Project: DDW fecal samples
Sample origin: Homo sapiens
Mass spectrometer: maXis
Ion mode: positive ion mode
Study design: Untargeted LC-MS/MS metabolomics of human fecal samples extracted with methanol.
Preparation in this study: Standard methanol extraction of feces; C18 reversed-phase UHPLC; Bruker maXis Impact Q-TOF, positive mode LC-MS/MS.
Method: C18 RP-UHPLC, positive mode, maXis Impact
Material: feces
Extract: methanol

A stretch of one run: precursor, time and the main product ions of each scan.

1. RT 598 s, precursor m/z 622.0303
393.9714 (3), 413.9774 (2), 415.9721 (2), 455.9887 (2), 475.9929 (3), 477.9908 (5), 540.0069 (13), 541.0096 (2), 558.0176 (5), 622.0302 (100)

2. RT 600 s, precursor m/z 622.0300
393.9717 (2), 413.9771 (2), 415.9732 (2), 455.9872 (2), 475.9944 (3), 477.9895 (5), 540.0071 (12), 541.0110 (1), 558.0176 (4), 622.0302 (100)

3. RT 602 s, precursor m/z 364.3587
83.0851 (6), 123.0786 (4), 182.1506 (5), 308.2937 (10), 364.3591 (100)

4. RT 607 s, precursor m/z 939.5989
519.3988 (3), 939.5966 (100)

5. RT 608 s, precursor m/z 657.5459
147.1199 (8), 149.1297 (9), 215.1787 (9), 247.1675 (10), 261.1829 (7), 355.2592 (11), 357.2795 (100), 358.2858 (32), 359.2877 (8), 655.4902 (31)

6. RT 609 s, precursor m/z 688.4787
290.1414 (3), 308.1493 (7), 357.2747 (4), 508.5008 (3), 516.3328 (7), 576.3504 (9), 628.4565 (13), 629.4568 (8), 686.4641 (13), 688.4779 (100)

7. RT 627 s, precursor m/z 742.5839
149.0444 (27), 167.0555 (36), 225.0431 (28), 239.0927 (28), 262.2545 (100), 299.0624 (87), 300.0609 (30), 344.9759 (29), 359.0290 (59), 415.0367 (27)

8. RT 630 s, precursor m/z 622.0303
257.2259 (2), 393.9710 (2), 413.9777 (2), 415.9732 (2), 455.9884 (2), 475.9940 (3), 477.9902 (5), 540.0067 (12), 558.0187 (4), 622.0297 (100)

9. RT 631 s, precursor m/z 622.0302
393.9716 (2), 413.9763 (2), 415.9732 (2), 455.9886 (2), 475.9951 (3), 477.9900 (5), 540.0066 (11), 541.0104 (1), 558.0179 (4), 622.0299 (100)

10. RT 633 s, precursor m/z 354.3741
88.0775 (4), 121.1011 (3), 145.1041 (3), 147.1179 (3), 159.1129 (2), 354.3742 (100)

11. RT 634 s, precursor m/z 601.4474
252.2328 (4), 270.2435 (5), 317.1725 (21), 318.1767 (3), 411.3633 (100), 412.3665 (31), 413.3719 (6)

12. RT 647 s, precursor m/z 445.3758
95.0855 (4), 97.0654 (31), 109.0654 (39), 109.1031 (5), 123.0815 (5), 135.1154 (5), 367.3368 (12), 385.3480 (100), 386.3508 (28), 387.3561 (5)

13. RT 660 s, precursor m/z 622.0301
393.9706 (3), 413.9774 (2), 415.9725 (2), 455.9881 (2), 475.9935 (3), 477.9901 (5), 540.0069 (12), 541.0112 (2), 558.0184 (5), 622.0299 (100)

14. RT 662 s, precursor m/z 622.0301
393.9716 (2), 413.9771 (2), 415.9727 (2), 455.9893 (2), 475.9930 (3), 477.9897 (4), 540.0070 (12), 541.0093 (1), 558.0178 (4), 622.0299 (100)

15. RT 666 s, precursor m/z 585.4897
127.1116 (16), 183.1762 (9), 327.2512 (44), 328.2553 (10), 355.2868 (24), 383.3162 (100), 384.3204 (23), 558.0222 (21), 582.4874 (19), 583.4810 (12)

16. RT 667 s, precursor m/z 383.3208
109.1019 (9), 173.1080 (5), 186.1160 (5), 187.1222 (100), 188.1257 (14), 189.1669 (4), 199.1251 (7), 200.1341 (8), 213.1367 (10), 368.3213 (19)

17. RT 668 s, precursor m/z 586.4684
109.1012 (13), 127.1112 (32), 183.1754 (14), 327.2525 (40), 355.2904 (13), 383.3165 (100), 384.3210 (22), 474.3163 (14), 530.3809 (11), 558.0181 (9)

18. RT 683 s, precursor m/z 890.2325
239.0952 (21), 355.0717 (21), 359.0297 (28), 429.0919 (19), 591.2617 (100), 592.2658 (46), 609.2711 (51), 610.2753 (24), 887.5718 (38), 888.5729 (19)

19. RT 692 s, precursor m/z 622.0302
393.9719 (3), 413.9772 (2), 415.9721 (2), 455.9886 (2), 475.9941 (3), 477.9902 (5), 540.0065 (12), 541.0099 (1), 558.0176 (4), 622.0300 (100)

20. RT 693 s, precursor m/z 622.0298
393.9710 (2), 413.9793 (1), 415.9741 (2), 455.9886 (2), 475.9958 (3), 477.9900 (4), 540.0064 (12), 541.0105 (2), 558.0170 (4), 622.0301 (100)

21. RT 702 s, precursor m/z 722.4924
439.2052 (12), 495.2672 (73), 496.2723 (26), 551.3304 (100), 552.3343 (35), 607.3922 (88), 608.3955 (42), 663.4541 (64), 664.4589 (31), 665.4632 (8)

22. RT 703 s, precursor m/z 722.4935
439.2070 (15), 495.2675 (80), 496.2701 (25), 551.3297 (100), 552.3339 (40), 607.3931 (97), 608.3956 (46), 609.4002 (8), 663.4556 (66), 664.4588 (36)

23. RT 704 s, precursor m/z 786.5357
124.0866 (100), 125.0822 (17), 495.2688 (31), 496.2714 (19), 551.3333 (73), 552.3329 (31), 607.3946 (59), 608.3949 (33), 663.4564 (48), 664.4689 (18)

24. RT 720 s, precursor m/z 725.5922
165.0913 (4), 284.2652 (4), 725.5901 (100)

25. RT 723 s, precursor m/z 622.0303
331.9526 (1), 393.9729 (2), 413.9775 (2), 415.9752 (1), 455.9901 (2), 475.9915 (3), 477.9919 (4), 540.0074 (11), 558.0178 (4), 622.0300 (100)

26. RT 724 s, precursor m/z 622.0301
331.9542 (1), 393.9718 (3), 413.9785 (2), 415.9723 (2), 455.9872 (2), 475.9950 (3), 477.9910 (5), 540.0076 (11), 558.0187 (5), 622.0298 (100)

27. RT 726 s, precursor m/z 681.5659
337.2769 (3), 339.2891 (3), 601.5361 (2), 679.5587 (3), 681.5668 (100)

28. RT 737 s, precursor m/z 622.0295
331.9536 (2), 393.9722 (3), 413.9763 (2), 415.9737 (2), 455.9865 (2), 475.9949 (3), 477.9895 (4), 540.0060 (12), 558.0173 (5), 622.0295 (100)

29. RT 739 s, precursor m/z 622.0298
393.9711 (3), 413.9769 (2), 415.9722 (2), 455.9868 (2), 475.9949 (3), 477.9893 (4), 540.0067 (12), 541.0079 (2), 558.0170 (4), 622.0300 (100)

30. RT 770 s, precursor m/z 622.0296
393.9721 (3), 413.9768 (2), 415.9718 (1), 455.9878 (2), 475.9948 (3), 477.9900 (4), 540.0059 (12), 541.0099 (2), 558.0166 (4), 622.0294 (100)

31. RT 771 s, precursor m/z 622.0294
393.9701 (2), 413.9777 (2), 415.9731 (2), 455.9886 (2), 475.9931 (3), 477.9904 (4), 540.0062 (12), 541.0092 (2), 558.0166 (4), 622.0298 (100)

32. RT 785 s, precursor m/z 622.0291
393.9716 (2), 413.9759 (2), 415.9722 (2), 455.9866 (2), 475.9946 (3), 477.9897 (5), 540.0062 (12), 541.0074 (1), 558.0177 (4), 622.0292 (100)

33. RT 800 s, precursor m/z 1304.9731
622.0448 (4), 681.9633 (3), 701.9597 (100), 702.9612 (14), 703.9596 (37), 704.9617 (4), 711.9609 (8), 1304.9729 (13)

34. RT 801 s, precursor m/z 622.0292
393.9689 (3), 413.9765 (2), 415.9736 (2), 455.9874 (3), 475.9934 (3), 477.9901 (5), 540.0061 (12), 541.0096 (2), 558.0160 (4), 622.0289 (100)

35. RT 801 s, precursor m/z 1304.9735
622.0312 (5), 701.9617 (100), 702.9630 (15), 703.9568 (46), 704.9653 (7), 711.9543 (6), 713.9526 (3), 1304.9772 (10)

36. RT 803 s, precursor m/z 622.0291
331.9528 (1), 393.9701 (2), 413.9769 (2), 415.9722 (2), 455.9868 (2), 475.9933 (3), 477.9892 (5), 540.0060 (13), 558.0171 (4), 622.0290 (100)

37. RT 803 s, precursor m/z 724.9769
582.0195 (9), 602.0267 (9), 681.9581 (10), 701.9611 (100), 702.9667 (17), 703.9581 (34), 704.9599 (8), 711.9575 (7), 713.9570 (4), 724.9855 (6)

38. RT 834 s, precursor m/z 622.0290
393.9704 (2), 413.9759 (2), 415.9728 (2), 455.9865 (2), 475.9926 (3), 477.9897 (5), 540.0065 (12), 541.0093 (2), 558.0165 (4), 622.0289 (100)

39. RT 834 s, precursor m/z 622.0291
393.9704 (3), 413.9780 (2), 415.9734 (2), 455.9888 (2), 475.9927 (3), 477.9893 (4), 540.0059 (12), 541.0086 (2), 558.0158 (4), 622.0289 (100)
